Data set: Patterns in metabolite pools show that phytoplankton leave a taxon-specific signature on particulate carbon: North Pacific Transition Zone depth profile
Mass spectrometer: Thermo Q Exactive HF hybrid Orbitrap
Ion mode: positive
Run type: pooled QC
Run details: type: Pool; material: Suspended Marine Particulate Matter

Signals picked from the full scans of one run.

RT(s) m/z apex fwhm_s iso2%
939 470.882 9.0e4 87 -
939 236.916 7.6e4 187 -
939 165.064 7.2e4 12 -
939 195.088 5.9e4 195 -
939 700.863 4.5e4 46 -
939 190.098 3.2e4 57 -
941 88.076 3.0e5 9 -
941 414.989 4.7e4 37 -
941 516.851 3.2e4 72 -
941 186.160 3.2e4 44 -
942 184.030 2.1e5 166 -
942 94.546 1.1e5 16 -
945 257.149 5.2e4 162 -
945 95.050 4.2e4 41 -
946 192.888 5.8e4 36 -
946 181.108 3.2e4 48 -
947 160.097 4.9e4 163 -
948 165.009 4.5e4 91 -
950 213.094 5.6e4 49 -
950 585.875 3.7e4 27 -
951 167.123 1.1e5 28 -
951 94.546 1.0e5 7 -
951 513.893 3.4e4 51 -
956 279.169 4.5e4 25 -
957 165.071 3.0e5 401 -
957 179.054 1.3e5 211 -
958 167.068 1.2e5 388 -
958 396.914 8.8e4 83 -
958 94.546 1.0e5 9 -
958 183.034 5.6e4 94 -
958 195.025 4.9e4 23 -
958 278.212 4.4e4 115 -
959 401.248 3.5e4 78 -
960 357.250 3.8e4 30 -
960 398.994 3.7e4 45 -
961 312.041 3.2e5 126 -
963 217.107 4.8e4 435 -
967 141.006 7.5e4 102 -
968 420.901 1.4e5 139 -
969 277.199 4.5e4 109 -
972 99.056 2.3e5 21 -
974 422.898 5.9e4 113 -
976 134.071 3.8e4 87 -
977 307.679 3.4e4 13 -
983 168.596 2.1e5 23 -
983 313.143 4.2e4 170 -
985 94.546 1.1e5 14 -
989 308.091 4.2e4 10 -
990 322.946 8.6e4 89 -
994 165.064 7.1e4 35 -
996 284.004 1.4e5 204 -
996 94.546 1.2e5 11 -
997 384.934 1.3e5 78 37
997 124.038 6.8e4 377 -
997 363.961 5.0e4 59 -
997 421.902 4.4e4 78 -
998 373.059 3.8e4 186 -
1001 285.005 4.3e4 113 -
1002 468.904 4.9e4 83 -
1004 94.546 1.2e5 14 -
1004 442.884 4.9e4 52 -
1004 161.063 4.5e4 19 -
1008 232.119 4.0e4 155 -
1009 222.113 2.9e5 68 -
1009 168.113 2.9e5 4 -
1009 350.932 2.5e5 4 -
1009 75.056 2.5e5 4 -
1009 99.092 2.5e5 5 -
1009 128.118 2.4e5 6 -
1009 143.082 2.4e5 4 -
1009 136.087 2.4e5 4 -
1009 168.069 2.4e5 4 -
1009 276.196 2.3e5 417 -
1009 166.098 2.3e5 5 -
1009 129.066 2.3e5 4 -
1009 127.050 2.3e5 4 -
1009 141.066 2.2e5 5 -
1009 138.103 2.2e5 4 -
1009 131.118 2.1e5 4 -
1009 125.108 2.1e5 4 -
1009 218.975 2.0e5 4 -
1009 165.114 2.0e5 348 -
1009 114.067 1.9e5 5 -
1009 167.093 1.8e5 4 -
1009 292.942 1.8e5 4 -
1009 106.087 1.8e5 156 -
1009 151.098 1.8e5 4 -
1009 156.077 1.7e5 4 -
1009 76.076 1.7e5 4 -
1009 150.103 1.6e5 4 -
1009 152.082 1.6e5 4 -
1009 105.066 1.5e5 4 -
1009 224.128 1.5e5 644 -
1009 89.035 1.4e5 4 -
1009 393.955 1.4e5 5 -
1009 181.108 1.4e5 4 -
1009 103.051 1.3e5 4 -
1009 138.066 1.3e5 4 -
1009 139.087 1.3e5 4 -
1009 84.056 1.3e5 4 -
1009 153.077 1.3e5 4 -
1009 172.116 1.2e5 16 -
1009 280.264 1.2e5 11 -
1009 140.118 1.2e5 6 -
1009 391.284 1.2e5 4 -
1009 104.107 1.2e5 4 -
1009 241.004 1.2e5 6 -
1009 132.077 1.1e5 3 -
1009 127.062 1.1e5 4 -
1009 228.069 1.1e5 4 -
1009 135.077 1.0e5 4 -
1009 85.040 1.0e5 6 -
1009 333.969 9.9e4 4 -
1009 100.040 9.8e4 4 -
1009 152.047 9.6e4 18 -
1009 148.087 9.4e4 4 -
1009 168.077 8.9e4 4 -
1009 147.076 8.8e4 4 -
1009 163.098 8.8e4 4 -
1009 71.061 8.8e4 8 -
1009 129.077 8.7e4 6 -
1009 119.083 8.7e4 4 -
1009 84.045 8.6e4 4 -
1009 86.097 8.5e4 4 -
1009 180.113 8.4e4 4 -
1009 142.086 8.4e4 4 -
1009 120.102 8.1e4 5 -
1009 123.092 8.1e4 8 -
1009 149.082 8.1e4 5 -
1009 155.118 8.0e4 6 -
1009 228.196 7.9e4 118 -
1009 169.097 7.9e4 10 -
1009 198.124 7.8e4 6 -
1009 115.051 7.8e4 4 -
1009 397.912 7.8e4 5 -
1009 155.082 7.7e4 5 -
1009 319.988 7.5e4 6 -
1009 91.055 7.4e4 25 -
1009 193.109 7.0e4 6 -
1009 187.108 6.6e4 7 -
1009 148.097 6.5e4 4 -
1009 179.093 6.4e4 3 -
1009 88.051 6.4e4 6 -
1009 365.207 6.2e4 18 -
1009 266.223 5.7e4 65 -
1009 137.071 5.7e4 8 -
1009 153.102 5.6e4 8 -
1009 190.108 5.4e4 30 -
1009 187.144 5.4e4 31 -
1009 96.056 5.3e4 11 -
1009 167.154 5.3e4 5 -
1009 139.050 5.1e4 13 -
1009 167.082 5.1e4 18 -
1009 72.045 4.8e4 9 -
1009 170.118 4.7e4 13 -
1009 108.056 4.7e4 5 -
1009 191.093 4.7e4 6 -
1009 144.102 4.6e4 33 -
1009 135.067 4.4e4 246 -
1009 137.107 4.2e4 6 -
1009 96.081 4.1e4 141 -
1009 146.118 4.1e4 9 -
1009 107.061 4.0e4 10 -
1009 134.071 4.0e4 22 -
1009 153.066 3.9e4 11 -
1009 205.109 3.9e4 7 -
1009 176.082 3.9e4 10 -
1009 107.050 3.7e4 20 -
1009 148.060 3.7e4 13 -
1017 64.017 1.8e5 45 -
1018 242.977 4.4e4 174 -
1020 277.111 5.9e4 18 -
1021 179.074 9.5e4 18 -
1024 171.066 8.4e4 17 -
1025 165.064 7.3e4 6 -
1025 99.045 4.2e4 21 -
1026 348.967 1.2e5 197 -
1026 207.073 7.4e4 139 -
1026 350.965 4.5e4 173 -
1026 149.014 4.2e4 78 -
1027 130.086 2.0e5 29 -
1031 149.060 8.0e4 413 -
1032 406.916 3.6e4 74 -
1034 183.098 5.5e4 324 -
1034 213.094 4.4e4 37 -
1034 159.017 3.7e4 18 -
1034 139.050 3.4e4 58 -
1034 344.916 3.2e4 120 -
1035 88.076 2.8e5 17 -
1035 221.897 5.6e4 177 -
1035 327.994 3.7e4 188 -
1037 224.979 1.9e5 190 -
1038 95.050 4.2e4 32 -
1039 63.064 1.4e5 393 -
1041 442.869 4.2e4 38 -
1042 341.994 4.2e4 40 -
1042 88.076 3.0e5 8 -
1042 99.056 2.2e5 242 -
1042 444.867 4.3e4 35 -
1042 398.994 3.6e4 36 -
